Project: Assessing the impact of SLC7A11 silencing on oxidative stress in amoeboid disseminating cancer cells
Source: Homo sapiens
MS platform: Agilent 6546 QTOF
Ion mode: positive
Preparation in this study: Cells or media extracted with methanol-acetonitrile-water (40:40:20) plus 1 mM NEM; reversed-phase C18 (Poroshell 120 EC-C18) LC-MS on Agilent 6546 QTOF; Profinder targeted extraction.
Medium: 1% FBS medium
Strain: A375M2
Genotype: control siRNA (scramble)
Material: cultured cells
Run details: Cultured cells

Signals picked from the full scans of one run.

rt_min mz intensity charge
3.81 612.781 4.2e3 -
3.81 846.686 3.3e3 -
3.81 334.865 2.8e3 -
3.82 236.910 5.9e3 -
3.82 414.848 5.6e3 -
3.82 472.793 4.8e3 -
3.82 332.830 4.3e3 -
3.82 868.678 4.0e3 -
3.82 634.770 3.5e3 -
3.82 628.760 3.1e3 -
3.82 552.867 2.9e3 -
3.82 604.808 2.9e3 -
3.82 830.741 2.8e3 -
3.82 246.944 2.8e3 -
3.82 962.726 2.6e3 -
3.82 508.820 2.5e3 -
3.84 840.680 3.9e3 -
3.84 156.919 3.7e3 -
3.84 198.921 3.4e3 -
3.84 217.914 3.1e3 -
3.84 766.767 3.0e3 -
3.84 940.743 2.8e3 -
3.84 427.826 2.8e3 -
3.84 634.759 2.6e3 -
3.84 306.900 2.6e3 -
3.86 923.022 3.3e3 -
3.86 236.148 3.0e3 -
3.87 818.701 4.7e3 -
3.87 572.863 4.1e3 -
3.87 282.904 3.9e3 -
3.87 432.819 3.4e3 -
3.87 956.713 3.3e3 -
3.87 420.839 3.3e3 -
3.87 405.845 2.9e3 -
3.87 978.697 2.9e3 -
3.87 608.782 2.7e3 -
3.89 418.868 5.8e3 -
3.89 255.943 4.4e3 -
3.89 376.910 2.5e3 -
3.92 240.967 3.3e3 -
3.92 1044.640 2.7e3 -
3.94 626.780 6.2e3 -
3.94 356.892 5.5e3 -
3.94 358.882 3.2e3 -
3.96 824.713 5.8e3 -
3.96 764.785 5.7e3 -
3.96 430.831 3.4e3 -
3.96 198.903 3.2e3 -
3.96 676.749 3.1e3 -
3.96 984.713 2.6e3 -
3.96 401.864 2.6e3 -
3.97 444.800 6.8e3 -
3.97 628.747 2.8e3 -
3.99 786.765 5.0e3 -
3.99 808.747 4.2e3 -
3.99 409.856 3.1e3 -
3.99 840.669 3.0e3 -
3.99 333.853 3.0e3 -
3.99 890.667 2.8e3 -
4.01 780.754 5.8e3 -
4.01 356.885 3.9e3 -
4.01 304.874 3.8e3 -
4.01 884.647 3.1e3 -
4.01 748.814 2.7e3 -
4.02 786.781 3.1e3 -
4.02 518.799 2.9e3 -
4.02 620.761 2.6e3 -
4.04 220.944 3.7e3 -
4.04 409.852 3.4e3 -
4.04 497.838 2.7e3 -
4.04 638.805 2.7e3 -
4.04 922.040 2.6e3 -
4.04 956.716 2.6e3 -
4.06 590.802 6.2e3 -
4.06 205.912 4.1e3 -
4.06 466.779 3.6e3 -
4.06 572.869 2.9e3 -
4.06 1000.678 2.6e3 -
4.06 654.785 2.6e3 -
4.06 502.819 2.6e3 -
4.07 304.875 4.1e3 -
4.07 396.828 4.1e3 -
4.07 830.722 3.5e3 -
4.07 216.922 3.3e3 -
4.07 590.818 3.2e3 -
4.07 162.919 3.0e3 -
4.09 642.738 6.2e3 -
4.09 394.872 4.8e3 -
4.09 134.922 3.3e3 -
4.11 670.735 5.3e3 -
4.11 394.840 4.7e3 -
4.11 840.692 3.3e3 -
4.12 440.859 6.3e3 -
4.12 405.845 3.1e3 -
4.14 550.868 6.0e3 -
4.14 786.758 4.5e3 -
4.16 818.709 4.6e3 -
4.16 413.849 4.4e3 -
4.16 426.790 2.6e3 -
4.16 1016.640 2.6e3 -
